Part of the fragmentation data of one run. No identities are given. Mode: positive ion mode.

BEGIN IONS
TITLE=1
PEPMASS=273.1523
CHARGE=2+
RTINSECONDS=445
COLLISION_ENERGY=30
68.2885 34
84.0810 45
89.0598 20
97.4226 16
120.0811 15
124.0757 26
125.0833 50
126.0914 82
148.0753 49
178.6019 46
187.6072 100
210.6101 16
232.6313 20
403.2068 16
END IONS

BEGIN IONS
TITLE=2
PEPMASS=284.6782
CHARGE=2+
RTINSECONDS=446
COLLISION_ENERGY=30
68.5116 7
84.0809 21
86.0965 19
126.0913 25
183.6122 32
184.1142 5
193.0975 8
195.1131 10
213.6226 11
222.1363 100
222.6378 24
343.1659 13
358.1749 9
443.2657 6
END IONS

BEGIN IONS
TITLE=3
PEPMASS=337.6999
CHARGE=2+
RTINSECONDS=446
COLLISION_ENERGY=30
86.0965 19
87.0442 31
89.0598 100
124.0755 54
133.0857 30
166.0873 17
177.1119 20
196.0964 21
210.1145 19
214.1071 37
437.2380 16
481.2582 32
525.2883 36
569.3113 23
END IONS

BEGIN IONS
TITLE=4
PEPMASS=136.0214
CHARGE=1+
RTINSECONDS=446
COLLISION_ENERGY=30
53.0795 19
61.5259 18
68.4658 100
70.3039 17
94.3086 21
97.4225 40
136.0218 39
END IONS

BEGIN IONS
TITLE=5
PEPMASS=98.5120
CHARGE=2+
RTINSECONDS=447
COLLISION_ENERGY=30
53.0392 10
55.0548 17
57.9354 21
69.9800 13
70.0659 16
71.0497 12
72.9375 12
79.0546 32
81.0701 100
87.0042 48
88.0043 15
90.9478 12
113.9637 27
131.9740 16
END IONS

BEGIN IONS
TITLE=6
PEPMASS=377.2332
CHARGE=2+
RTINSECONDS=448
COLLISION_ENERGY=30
68.1816 9
69.0341 27
87.0441 35
89.0598 100
99.0440 15
111.0439 14
133.0858 53
155.0705 10
177.1126 11
219.1224 10
263.1487 10
360.2068 88
360.7078 27
543.3052 7
END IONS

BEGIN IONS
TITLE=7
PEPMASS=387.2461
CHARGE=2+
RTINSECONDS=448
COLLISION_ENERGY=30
59.0497 5
67.7978 17
73.0288 12
80.0548 7
87.0441 100
89.0598 58
102.0675 6
131.0706 8
133.0859 39
177.1118 13
221.1384 7
250.6567 6
361.2131 6
369.7271 16
END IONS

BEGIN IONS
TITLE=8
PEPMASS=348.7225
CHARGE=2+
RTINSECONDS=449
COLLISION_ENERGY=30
58.0420 5
73.0288 18
80.0548 12
87.0442 16
89.0598 100
102.0676 9
124.0805 6
133.0859 57
155.0989 7
177.1119 25
199.1248 11
221.1389 11
243.1513 6
340.2098 9
END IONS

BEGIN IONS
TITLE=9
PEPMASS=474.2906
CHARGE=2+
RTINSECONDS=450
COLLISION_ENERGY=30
68.2458 12
87.0441 100
89.0597 95
103.0387 13
111.0440 12
116.0703 22
133.0858 45
169.1336 8
177.1121 9
195.1227 8
312.1914 9
457.2648 55
457.7678 16
474.2925 13
END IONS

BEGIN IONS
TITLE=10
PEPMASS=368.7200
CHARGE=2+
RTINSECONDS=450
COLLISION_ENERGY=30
68.3566 8
69.0340 20
73.0290 8
87.0441 50
89.0597 100
99.0440 9
111.0437 9
133.0858 42
177.1121 13
219.1229 13
241.1363 7
245.0444 12
263.1482 10
360.2062 14
END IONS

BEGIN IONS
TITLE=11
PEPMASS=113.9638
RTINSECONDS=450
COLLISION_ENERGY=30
59.9500 18
63.2064 15
68.7693 15
75.1721 19
97.4244 100
END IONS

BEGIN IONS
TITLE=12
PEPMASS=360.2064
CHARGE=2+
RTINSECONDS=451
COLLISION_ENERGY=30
69.0339 29
73.0288 7
83.0494 7
87.0441 40
89.0597 100
99.0440 15
111.0440 14
122.0649 8
133.0858 42
144.0781 7
155.0701 9
177.1124 10
219.1221 8
241.1358 5
END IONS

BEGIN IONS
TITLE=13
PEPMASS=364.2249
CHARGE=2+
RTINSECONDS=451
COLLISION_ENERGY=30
59.0497 18
73.0288 15
80.0546 11
84.0809 11
87.0440 63
89.0597 100
103.0388 62
103.0755 15
133.0856 41
177.1123 30
243.1512 17
338.1935 44
338.6951 11
347.1984 13
END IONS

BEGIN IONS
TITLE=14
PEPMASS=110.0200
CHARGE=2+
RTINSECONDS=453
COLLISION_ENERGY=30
64.0007 24
68.5043 100
76.5315 26
97.4217 52
97.4274 43
200.3823 27
213.7764 25
219.7177 24
END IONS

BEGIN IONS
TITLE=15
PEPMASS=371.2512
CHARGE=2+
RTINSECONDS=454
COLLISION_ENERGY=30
73.0288 17
87.0443 28
89.0598 100
91.0574 12
101.0596 10
103.0388 10
111.0443 10
129.0545 21
133.0859 57
147.0652 29
177.1120 21
355.0694 10
679.4133 12
696.4357 9
END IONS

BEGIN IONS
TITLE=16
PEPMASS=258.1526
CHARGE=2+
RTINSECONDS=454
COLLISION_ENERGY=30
70.0656 5
97.4234 3
110.0714 3
126.0913 17
134.0839 10
164.0945 100
164.5961 20
166.0866 3
186.6050 9
195.6105 19
196.1125 3
225.1336 3
275.1498 3
390.2143 6
END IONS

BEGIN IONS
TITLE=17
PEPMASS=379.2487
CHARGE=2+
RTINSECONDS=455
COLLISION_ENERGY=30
68.5561 15
73.0288 13
80.0547 20
87.0442 16
89.0598 100
133.0858 50
149.0600 25
175.0752 28
177.1126 17
221.1387 21
235.0966 42
340.2084 12
362.2220 26
397.1043 9
END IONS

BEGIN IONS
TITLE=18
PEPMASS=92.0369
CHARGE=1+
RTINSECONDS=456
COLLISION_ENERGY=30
52.0188 44
59.9305 37
70.0720 28
76.0816 25
89.0020 100
END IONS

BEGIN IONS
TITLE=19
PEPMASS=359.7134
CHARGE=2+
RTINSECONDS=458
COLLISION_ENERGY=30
84.0808 10
86.0965 12
87.0441 24
89.0598 100
133.0860 36
188.1025 12
191.0702 11
232.1293 14
313.1061 20
341.1018 18
351.2014 15
481.2630 19
525.2883 35
569.3149 22
END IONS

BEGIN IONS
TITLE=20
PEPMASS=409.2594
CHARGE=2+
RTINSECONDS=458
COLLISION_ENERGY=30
73.0288 12
80.0546 7
87.0442 100
89.0598 65
102.0678 7
113.0595 5
130.0650 5
131.0701 11
133.0859 36
177.1119 11
228.6441 5
250.6576 5
391.7398 14
392.2443 7
END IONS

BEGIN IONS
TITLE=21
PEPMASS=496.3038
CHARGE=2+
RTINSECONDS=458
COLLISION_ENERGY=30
87.0442 20
89.0598 100
111.0442 11
133.0860 58
151.0965 7
155.0706 8
177.1119 11
180.1013 7
195.1222 12
239.1494 7
243.1226 7
283.1738 7
479.2774 57
479.7799 25
END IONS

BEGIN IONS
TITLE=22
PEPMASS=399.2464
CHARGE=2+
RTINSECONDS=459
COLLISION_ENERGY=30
69.0340 22
73.0289 21
87.0442 59
89.0597 100
99.0439 13
111.0438 12
129.0547 9
133.0859 53
177.1115 12
219.1235 10
263.1496 10
382.2191 63
382.7218 20
390.7349 10
END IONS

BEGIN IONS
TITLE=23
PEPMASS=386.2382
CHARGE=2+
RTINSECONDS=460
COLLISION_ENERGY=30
59.0497 79
73.0288 33
87.0441 48
89.0597 100
96.0555 34
103.0389 46
103.0754 32
133.0858 51
177.1117 19
195.1225 12
221.1376 15
261.1343 33
360.2065 15
369.2490 29
END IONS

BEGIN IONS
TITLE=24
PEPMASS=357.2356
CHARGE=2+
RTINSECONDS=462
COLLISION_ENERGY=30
68.1972 6
73.0289 16
80.0547 16
87.0442 9
89.0598 100
102.0676 10
124.0819 5
133.0859 51
177.1120 22
199.1254 10
221.1383 13
243.1513 6
340.2099 39
340.7115 13
END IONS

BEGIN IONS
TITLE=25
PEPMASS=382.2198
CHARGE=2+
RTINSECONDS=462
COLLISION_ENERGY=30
67.9955 9
69.0339 27
73.0288 10
83.0492 7
87.0441 46
89.0597 100
99.0440 15
111.0439 10
133.0858 44
177.1119 11
182.0814 12
219.1231 8
241.1352 7
347.2221 7
END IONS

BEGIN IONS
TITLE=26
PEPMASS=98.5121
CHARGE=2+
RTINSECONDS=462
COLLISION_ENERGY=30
55.0549 15
57.9354 21
68.1402 14
68.1442 27
70.0658 13
72.9377 14
79.0545 26
81.0700 100
87.0040 38
88.0046 13
96.0089 9
97.0095 13
113.9638 25
131.9741 17
END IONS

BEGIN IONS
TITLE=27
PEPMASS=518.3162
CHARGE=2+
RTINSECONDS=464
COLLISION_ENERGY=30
73.0287 14
87.0441 48
89.0597 100
95.0491 7
103.0391 7
111.0438 9
133.0858 51
155.0706 7
177.1120 14
185.0977 6
195.1227 7
290.0957 6
501.2909 43
501.7923 20
END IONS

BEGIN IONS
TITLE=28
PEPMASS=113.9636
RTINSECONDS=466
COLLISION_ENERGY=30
59.9082 74
62.4840 72
69.9822 100
72.7238 60
91.3210 65
97.2307 58
98.7275 58
104.6888 85
END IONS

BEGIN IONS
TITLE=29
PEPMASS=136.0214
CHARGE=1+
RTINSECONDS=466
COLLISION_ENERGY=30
50.0657 14
52.3273 14
57.3566 15
68.0739 100
77.4494 14
97.4224 37
136.0216 42
END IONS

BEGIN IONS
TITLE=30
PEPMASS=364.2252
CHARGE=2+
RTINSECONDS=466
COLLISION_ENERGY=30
59.0498 16
68.0410 14
73.0288 18
80.0545 11
87.0442 37
89.0597 100
102.0673 14
103.0389 67
103.0753 18
133.0858 55
177.1123 27
199.1250 10
221.1389 12
347.1978 16
END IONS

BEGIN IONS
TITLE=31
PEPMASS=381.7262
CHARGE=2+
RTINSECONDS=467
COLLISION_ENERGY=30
89.0598 100
133.0858 43
164.0708 10
166.0897 11
177.1124 12
180.1020 12
182.0811 30
188.1033 13
210.1165 15
232.1296 9
373.2128 23
525.2892 21
569.3160 23
613.3412 19
END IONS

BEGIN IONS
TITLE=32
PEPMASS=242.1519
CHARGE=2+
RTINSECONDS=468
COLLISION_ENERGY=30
68.4421 14
84.0809 50
86.0966 20
96.0808 23
97.4255 9
124.0756 100
126.0912 46
138.0911 10
167.1179 48
179.6099 69
180.1115 13
192.1019 50
206.1179 40
358.2121 14
END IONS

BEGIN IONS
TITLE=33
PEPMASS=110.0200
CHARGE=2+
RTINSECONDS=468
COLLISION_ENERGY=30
68.9530 18
97.2707 16
97.4268 100
136.0422 17
169.7800 17
END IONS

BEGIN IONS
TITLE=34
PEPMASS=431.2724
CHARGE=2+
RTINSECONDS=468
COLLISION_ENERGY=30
68.8706 5
73.0289 9
80.0548 9
87.0442 100
89.0597 67
102.0676 6
131.0705 13
133.0859 39
177.1123 13
221.1388 6
228.6441 8
250.6568 5
413.7531 19
414.2590 7
END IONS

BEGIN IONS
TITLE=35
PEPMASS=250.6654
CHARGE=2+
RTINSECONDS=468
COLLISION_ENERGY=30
59.0498 83
84.0809 46
86.0965 24
96.0807 16
98.9841 100
117.0908 21
124.0757 81
126.0913 56
155.1176 40
167.1180 55
179.6098 66
192.1016 62
206.1177 41
329.1861 15
END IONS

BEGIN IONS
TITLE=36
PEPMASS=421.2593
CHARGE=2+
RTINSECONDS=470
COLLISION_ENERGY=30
68.2448 10
69.0340 26
87.0441 37
89.0597 100
99.0440 15
111.0439 11
133.0859 49
166.0862 10
177.1121 12
263.1483 9
285.1618 7
404.2323 42
404.7336 19
412.7458 8
END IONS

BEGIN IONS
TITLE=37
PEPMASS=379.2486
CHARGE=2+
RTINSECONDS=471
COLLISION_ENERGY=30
73.0288 16
80.0547 14
87.0441 11
89.0597 100
102.0674 12
133.0858 56
177.1120 23
180.1017 32
199.1252 9
221.1384 16
243.1510 7
303.1702 23
362.2222 43
362.7237 13
END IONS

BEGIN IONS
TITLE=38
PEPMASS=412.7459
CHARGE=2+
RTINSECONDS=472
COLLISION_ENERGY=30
59.0497 7
69.0340 24
73.0289 8
87.0441 47
89.0597 100
99.0439 13
111.0439 10
133.0858 55
177.1120 15
219.1228 7
241.1359 10
263.1490 8
404.2321 15
404.7347 8
END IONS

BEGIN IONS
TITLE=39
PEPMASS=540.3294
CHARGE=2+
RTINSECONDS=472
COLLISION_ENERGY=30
87.0441 17
89.0597 100
95.0491 8
111.0440 9
133.0859 53
137.0596 5
151.0964 5
155.0701 6
177.1120 13
195.1226 10
239.1493 7
523.3043 45
523.8050 23
531.8158 8
END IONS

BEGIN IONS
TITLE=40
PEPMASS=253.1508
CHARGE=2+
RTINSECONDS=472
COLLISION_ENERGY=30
60.0813 28
67.0548 17
69.0703 22
81.0700 22
85.0286 100
95.0855 35
98.9840 38
109.1013 33
122.0270 38
155.6041 40
162.6120 54
183.6354 34
258.1696 14
384.2735 29
END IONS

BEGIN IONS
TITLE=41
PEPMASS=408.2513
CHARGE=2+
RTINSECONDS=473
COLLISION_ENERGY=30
68.1323 11
73.0288 13
87.0441 62
89.0597 100
103.0389 62
128.1068 11
133.0858 48
177.1124 19
221.1387 14
382.2191 28
382.7223 17
390.7330 9
391.2272 13
399.7383 11
END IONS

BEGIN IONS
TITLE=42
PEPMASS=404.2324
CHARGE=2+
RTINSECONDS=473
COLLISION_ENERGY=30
69.0339 22
73.0290 11
87.0442 40
89.0598 100
97.4227 18
99.0440 13
111.0442 7
122.0643 6
133.0857 52
177.1120 13
219.1225 6
241.1367 6
261.1023 12
395.2260 6
END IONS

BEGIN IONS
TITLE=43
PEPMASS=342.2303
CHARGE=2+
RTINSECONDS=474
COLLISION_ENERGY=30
68.1653 43
73.0291 26
80.0548 21
84.0808 12
86.0967 16
87.0443 13
89.0597 100
97.4246 26
102.0675 19
133.0854 46
149.0233 13
177.1119 23
193.0498 69
199.1254 18
END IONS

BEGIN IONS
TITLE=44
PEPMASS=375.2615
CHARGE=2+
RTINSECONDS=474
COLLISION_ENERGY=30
72.0812 7
83.0493 100
87.0441 23
89.0598 13
98.0961 7
103.0390 14
115.0753 10
116.0705 8
116.1067 18
127.0751 6
158.1176 21
375.2608 24
591.4211 28
592.4236 10
END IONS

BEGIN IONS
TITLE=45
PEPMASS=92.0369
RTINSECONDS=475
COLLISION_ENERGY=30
52.0187 57
86.9877 22
89.0019 100
END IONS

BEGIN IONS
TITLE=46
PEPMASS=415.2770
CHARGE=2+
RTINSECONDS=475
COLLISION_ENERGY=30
73.0288 13
86.0967 5
87.0441 33
89.0598 100
103.0389 18
119.0856 4
124.0760 5
131.0704 6
133.0858 59
177.1121 16
290.1024 5
342.1496 9
767.4644 14
784.4913 13
END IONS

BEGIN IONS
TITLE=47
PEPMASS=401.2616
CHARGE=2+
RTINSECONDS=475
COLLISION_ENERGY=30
73.0288 17
80.0547 13
87.0441 10
89.0597 100
102.0675 11
124.0806 6
133.0858 53
177.1120 20
199.1250 10
221.1383 14
243.1514 8
384.2351 35
384.7369 12
392.7484 8
END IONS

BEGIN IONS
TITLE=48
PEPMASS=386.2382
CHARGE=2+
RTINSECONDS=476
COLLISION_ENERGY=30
59.0497 17
73.0288 18
80.0547 16
87.0441 37
89.0597 100
102.0675 15
103.0389 77
103.0753 13
133.0858 55
177.1120 22
199.1251 9
221.1384 17
369.2120 15
377.7260 9
END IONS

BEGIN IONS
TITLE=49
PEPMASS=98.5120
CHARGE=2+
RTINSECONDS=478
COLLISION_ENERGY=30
55.0549 16
57.9353 19
68.0026 51
70.0658 11
71.0496 8
72.9376 29
72.9941 8
79.0546 29
81.0700 100
87.0042 36
88.0043 13
98.5123 16
113.9639 21
131.9744 9
END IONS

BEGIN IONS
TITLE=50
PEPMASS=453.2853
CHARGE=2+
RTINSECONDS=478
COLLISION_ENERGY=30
68.1337 6
73.0289 10
80.0547 6
87.0441 100
89.0597 67
102.0675 5
131.0704 9
133.0859 37
177.1121 12
228.6442 8
250.6568 5
355.2633 21
435.7667 20
436.2699 9
END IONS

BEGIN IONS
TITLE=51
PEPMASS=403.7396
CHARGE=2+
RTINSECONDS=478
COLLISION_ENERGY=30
67.7679 35
87.0440 15
89.0598 100
97.4238 18
133.0857 56
177.1116 20
188.1031 13
232.1293 12
395.2275 21
395.7283 16
525.2874 14
569.3181 24
613.3363 21
657.3682 20
END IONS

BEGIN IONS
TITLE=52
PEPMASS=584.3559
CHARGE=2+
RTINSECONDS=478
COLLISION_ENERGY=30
87.0441 23
89.0598 100
111.0444 10
133.0859 73
177.1121 23
195.1222 11
239.1494 12
283.1745 9
409.1854 11
427.1899 11
567.3302 41
567.8317 23
575.8416 12
576.3457 9
END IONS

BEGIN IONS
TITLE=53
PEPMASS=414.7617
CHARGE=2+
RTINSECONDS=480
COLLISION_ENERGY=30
68.1708 6
73.0289 46
80.0547 11
87.0442 23
89.0598 100
101.0597 9
102.0676 8
103.0390 15
133.0859 57
177.1121 25
199.1253 9
221.1385 14
243.1514 6
406.2494 7
END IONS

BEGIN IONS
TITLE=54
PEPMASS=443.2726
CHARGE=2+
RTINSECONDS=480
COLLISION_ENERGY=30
69.0340 19
73.0289 34
87.0442 39
89.0598 100
99.0440 13
101.0597 6
111.0440 9
133.0859 54
177.1122 16
263.1491 7
426.2460 36
426.7474 16
427.2542 8
434.7594 13
END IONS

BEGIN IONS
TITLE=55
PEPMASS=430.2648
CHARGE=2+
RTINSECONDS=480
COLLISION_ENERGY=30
73.0289 35
80.0547 11
87.0442 54
89.0598 100
103.0390 56
103.0754 28
131.0697 9
133.0859 55
177.1125 21
221.1389 17
385.2423 12
404.2332 17
421.7498 9
430.2654 26
END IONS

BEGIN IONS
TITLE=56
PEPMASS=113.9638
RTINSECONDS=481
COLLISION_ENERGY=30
53.8841 15
58.9460 15
63.4455 15
68.1256 100
97.4240 52
98.8729 18
END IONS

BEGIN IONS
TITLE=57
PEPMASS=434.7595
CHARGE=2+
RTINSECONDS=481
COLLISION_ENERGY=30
69.0341 23
73.0289 10
85.0286 46
87.0442 51
89.0598 100
99.0441 12
111.0440 8
133.0860 53
177.1125 15
241.1360 9
255.1594 13
263.1484 9
310.1295 12
426.2463 13
END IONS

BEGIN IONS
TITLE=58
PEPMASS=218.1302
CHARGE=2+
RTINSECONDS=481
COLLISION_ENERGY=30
57.0706 18
58.9956 59
60.0813 21
69.0704 7
83.0857 6
85.0286 100
86.9900 65
105.0003 28
162.1129 10
195.1272 18
255.1583 8
258.1697 26
272.1862 30
314.2327 46
END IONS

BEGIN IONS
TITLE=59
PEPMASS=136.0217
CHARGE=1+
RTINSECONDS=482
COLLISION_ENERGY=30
68.9317 100
97.4243 49
136.0216 84
END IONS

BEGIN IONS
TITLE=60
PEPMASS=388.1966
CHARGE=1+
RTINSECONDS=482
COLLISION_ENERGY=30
84.0814 54
86.0965 54
87.0442 100
89.0597 64
96.0558 88
104.0999 32
120.0805 36
129.0540 38
266.1278 34
270.7589 35
283.0940 36
350.1381 34
352.0876 33
371.2287 35
END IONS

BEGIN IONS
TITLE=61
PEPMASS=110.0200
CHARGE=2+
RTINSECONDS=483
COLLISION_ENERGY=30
59.5705 13
68.0988 100
74.5384 15
87.9086 13
97.4239 55
151.5267 15
181.0302 15
END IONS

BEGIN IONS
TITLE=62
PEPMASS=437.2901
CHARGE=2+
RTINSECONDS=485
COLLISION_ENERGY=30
68.1213 8
73.0288 7
80.0548 6
87.0441 24
89.0597 100
103.0388 12
133.0857 51
177.1122 17
180.1012 7
221.1386 8
303.1700 6
811.4912 11
828.5164 17
829.5164 6
END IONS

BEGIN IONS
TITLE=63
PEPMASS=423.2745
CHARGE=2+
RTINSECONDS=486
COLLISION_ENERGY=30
73.0289 14
80.0547 13
87.0441 10
89.0598 100
102.0675 11
124.0806 7
133.0858 57
177.1121 23
199.1252 8
221.1385 14
243.1515 7
406.2483 28
406.7501 13
414.7615 10
END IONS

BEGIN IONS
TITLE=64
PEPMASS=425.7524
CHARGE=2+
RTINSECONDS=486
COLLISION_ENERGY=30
67.7682 17
87.0443 15
89.0598 100
133.0859 51
177.1122 17
180.1017 76
188.1032 19
232.1295 17
305.1867 16
417.2395 28
569.3125 17
613.3387 27
657.3672 19
701.3947 16
END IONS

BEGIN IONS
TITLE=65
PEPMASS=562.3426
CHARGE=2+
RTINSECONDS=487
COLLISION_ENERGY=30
87.0441 28
89.0597 100
95.0491 5
111.0439 7
133.0858 59
155.0700 5
177.1120 17
195.1224 7
239.1477 9
283.1746 6
545.3170 39
545.8198 18
553.8328 10
554.3332 7
END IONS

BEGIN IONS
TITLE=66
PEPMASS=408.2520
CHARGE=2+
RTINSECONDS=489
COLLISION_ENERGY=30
73.0291 12
86.0965 18
87.0441 28
89.0598 71
103.0390 52
128.1069 100
133.0859 42
166.0860 14
177.1121 15
215.1390 22
225.1229 18
243.1329 29
253.1183 15
373.1273 14
END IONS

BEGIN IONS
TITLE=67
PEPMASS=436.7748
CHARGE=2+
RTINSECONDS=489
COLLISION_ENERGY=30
73.0288 15
80.0548 10
85.0286 10
87.0442 22
89.0598 100
102.0675 6
103.0390 11
124.0813 5
133.0859 55
177.1122 21
199.1253 12
221.1384 15
243.1513 7
428.2610 8
END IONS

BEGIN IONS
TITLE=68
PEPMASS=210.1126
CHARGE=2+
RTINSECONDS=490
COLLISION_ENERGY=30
57.0705 6
58.9956 15
60.0815 5
68.1039 5
85.0286 44
86.9900 12
95.0854 5
123.0805 5
124.0757 100
164.1071 19
165.0912 7
168.1027 5
192.1017 16
210.1125 48
END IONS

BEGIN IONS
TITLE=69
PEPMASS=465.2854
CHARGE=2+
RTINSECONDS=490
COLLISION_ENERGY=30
69.0340 24
87.0442 42
89.0598 100
99.0438 11
103.0391 7
111.0439 10
133.0859 52
177.1122 16
263.1490 11
307.1750 8
448.2596 28
448.7617 15
456.7736 14
457.2744 9
END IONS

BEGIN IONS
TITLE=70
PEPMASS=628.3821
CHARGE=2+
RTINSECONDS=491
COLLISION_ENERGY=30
87.0442 21
89.0598 100
111.0439 9
133.0859 78
155.0700 6
177.1122 21
195.1227 12
239.1492 10
283.1749 9
327.2025 7
611.3559 31
611.8584 12
619.8692 12
620.3734 7
END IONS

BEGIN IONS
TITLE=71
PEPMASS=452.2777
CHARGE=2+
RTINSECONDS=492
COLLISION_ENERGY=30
68.0628 12
73.0287 14
87.0441 53
89.0597 100
103.0388 63
131.0701 9
133.0858 59
147.0651 11
177.1120 20
180.1019 13
221.1380 17
426.2471 15
434.7599 12
435.2577 13
END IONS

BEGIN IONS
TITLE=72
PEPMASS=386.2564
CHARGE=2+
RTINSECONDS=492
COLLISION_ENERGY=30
73.0288 25
80.0547 20
87.0441 19
89.0597 100
102.0674 17
133.0857 56
177.1119 34
193.0496 24
199.1252 21
221.1388 24
243.1509 23
340.2096 31
340.7113 10
369.2305 27
END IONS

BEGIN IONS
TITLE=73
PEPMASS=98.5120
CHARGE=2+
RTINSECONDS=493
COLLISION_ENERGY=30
55.0549 21
57.9354 13
67.7661 12
67.7700 48
70.0655 13
71.0496 8
72.9376 12
79.0545 40
81.0701 100
87.0043 32
90.9477 9
97.0092 9
113.9637 20
131.9738 17
END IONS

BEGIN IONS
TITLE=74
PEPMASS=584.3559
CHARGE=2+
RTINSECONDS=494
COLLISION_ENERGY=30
87.0442 24
89.0597 100
111.0439 7
133.0858 70
155.0699 5
177.1122 17
195.1224 8
239.1492 11
283.1754 7
371.2275 5
567.3295 35
567.8337 20
575.8405 12
576.3467 7
END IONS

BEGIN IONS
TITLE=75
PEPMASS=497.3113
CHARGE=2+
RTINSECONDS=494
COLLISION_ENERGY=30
73.0288 8
87.0441 100
89.0597 71
102.0673 6
113.0597 5
131.0703 10
133.0857 40
177.1117 15
180.1020 6
221.1382 7
250.6564 7
251.6633 5
479.7932 14
480.2924 8
END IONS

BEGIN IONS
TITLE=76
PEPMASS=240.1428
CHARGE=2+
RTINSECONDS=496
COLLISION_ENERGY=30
57.0705 37
58.9956 64
60.0814 17
71.0860 15
81.0701 14
85.0286 100
86.9900 84
95.0854 20
105.0004 57
149.6044 13
162.1126 31
288.1807 16
302.1964 44
358.2588 67
END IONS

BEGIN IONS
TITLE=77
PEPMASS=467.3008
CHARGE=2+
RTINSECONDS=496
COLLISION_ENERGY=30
67.7789 11
73.0288 15
80.0546 10
87.0442 18
89.0598 100
102.0675 13
133.0858 59
177.1120 25
221.1389 12
243.1519 9
428.2610 11
450.2749 14
450.7757 9
458.7899 12
END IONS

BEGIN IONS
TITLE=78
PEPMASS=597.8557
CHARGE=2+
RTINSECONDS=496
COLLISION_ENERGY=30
87.0442 25
89.0598 100
111.0440 9
133.0859 64
137.0595 7
155.0703 5
177.1119 18
195.1230 6
239.1494 9
283.1743 8
287.1483 6
327.2018 6
589.3444 14
589.8453 6
END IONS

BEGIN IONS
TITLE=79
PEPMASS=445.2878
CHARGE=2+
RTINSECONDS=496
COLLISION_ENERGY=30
73.0288 15
80.0547 12
87.0441 12
89.0597 100
102.0674 11
133.0858 59
177.1120 22
199.1252 8
221.1384 15
243.1514 8
428.2614 24
428.7634 10
436.7748 14
437.2757 6
END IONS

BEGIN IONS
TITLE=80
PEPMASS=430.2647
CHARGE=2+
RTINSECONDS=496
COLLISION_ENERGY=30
73.0287 16
80.0548 12
87.0441 37
89.0597 100
102.0677 8
103.0388 75
103.0753 8
131.0705 8
133.0858 55
177.1120 20
221.1383 13
413.2382 13
413.7408 7
421.7512 16
END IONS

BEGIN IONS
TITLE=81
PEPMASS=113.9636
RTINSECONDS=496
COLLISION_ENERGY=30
56.2727 12
67.9491 100
72.4217 12
97.4237 48
END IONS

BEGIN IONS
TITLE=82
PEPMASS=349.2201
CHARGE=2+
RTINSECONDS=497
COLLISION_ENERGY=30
73.0289 100
80.0548 8
87.0442 12
89.0598 96
102.0675 8
124.0809 8
133.0859 65
177.1123 24
199.1249 5
205.1072 6
221.1387 14
318.1961 46
318.6982 13
415.2552 6
END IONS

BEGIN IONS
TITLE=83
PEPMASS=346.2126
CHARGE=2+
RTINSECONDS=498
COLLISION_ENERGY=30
84.0811 10
86.0966 20
97.4211 4
97.4280 4
110.0600 7
124.0757 11
125.0835 25
126.0915 4
166.0861 14
276.1704 5
283.6705 8
337.2064 4
346.2127 100
443.2657 4
END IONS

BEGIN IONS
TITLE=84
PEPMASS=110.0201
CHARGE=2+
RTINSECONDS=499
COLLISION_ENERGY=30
53.7846 22
58.6195 23
61.1418 18
68.0443 40
68.0482 100
72.0028 21
97.4258 65
133.8356 17
196.7644 20
END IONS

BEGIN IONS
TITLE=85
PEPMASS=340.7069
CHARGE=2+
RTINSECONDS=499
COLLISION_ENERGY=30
58.0420 4
73.0289 100
80.0547 10
87.0442 8
89.0598 85
90.0630 4
102.0676 10
124.0806 4
133.0859 45
155.0990 4
177.1120 15
199.1252 4
221.1388 7
318.1972 5
END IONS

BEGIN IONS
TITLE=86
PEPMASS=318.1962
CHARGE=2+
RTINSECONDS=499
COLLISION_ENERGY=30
58.0420 4
73.0289 24
80.0547 15
87.0441 7
89.0598 100
102.0675 15
124.0754 5
133.0859 50
155.0990 7
159.0920 4
177.1121 16
221.1389 4
301.1549 6
343.1650 5
END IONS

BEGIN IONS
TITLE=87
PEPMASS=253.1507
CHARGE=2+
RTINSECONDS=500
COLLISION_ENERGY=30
60.0814 24
67.0547 19
69.0704 31
81.0701 30
85.0286 100
95.0854 30
98.9842 31
109.1013 29
122.0270 37
155.6043 51
162.6121 60
183.6356 49
258.1696 18
384.2753 32
END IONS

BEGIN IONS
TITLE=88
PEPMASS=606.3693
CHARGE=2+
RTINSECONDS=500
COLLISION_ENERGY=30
87.0441 21
89.0597 74
111.0439 5
133.0858 57
177.1120 17
195.1229 6
239.1485 7
283.1743 7
343.1651 100
464.2186 7
589.3449 31
589.8448 13
597.8566 13
598.3578 6
END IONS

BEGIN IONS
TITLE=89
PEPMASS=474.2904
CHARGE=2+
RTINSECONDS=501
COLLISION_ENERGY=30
73.0288 15
87.0441 55
89.0598 100
103.0389 62
131.0705 10
133.0859 55
147.0651 10
177.1120 21
221.1385 12
229.1550 18
448.2569 11
456.7718 21
457.2673 9
465.7794 10
END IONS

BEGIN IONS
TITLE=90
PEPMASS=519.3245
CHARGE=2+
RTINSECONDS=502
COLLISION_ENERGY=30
73.0289 11
80.0548 7
87.0442 100
89.0598 76
102.0674 10
131.0702 11
133.0859 49
177.1125 16
221.1388 7
228.6440 7
229.6513 7
250.6568 8
501.8069 14
502.3168 9
END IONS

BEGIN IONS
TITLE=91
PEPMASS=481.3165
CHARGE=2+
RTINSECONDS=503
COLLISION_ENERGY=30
73.0288 8
80.0548 5
87.0442 27
89.0598 100
103.0391 10
133.0859 48
177.1122 20
202.0839 6
221.1387 8
472.8037 10
899.5415 7
900.5427 5
916.5681 18
917.5690 9
END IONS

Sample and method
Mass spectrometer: Thermo Scientific Q Exactive Plus
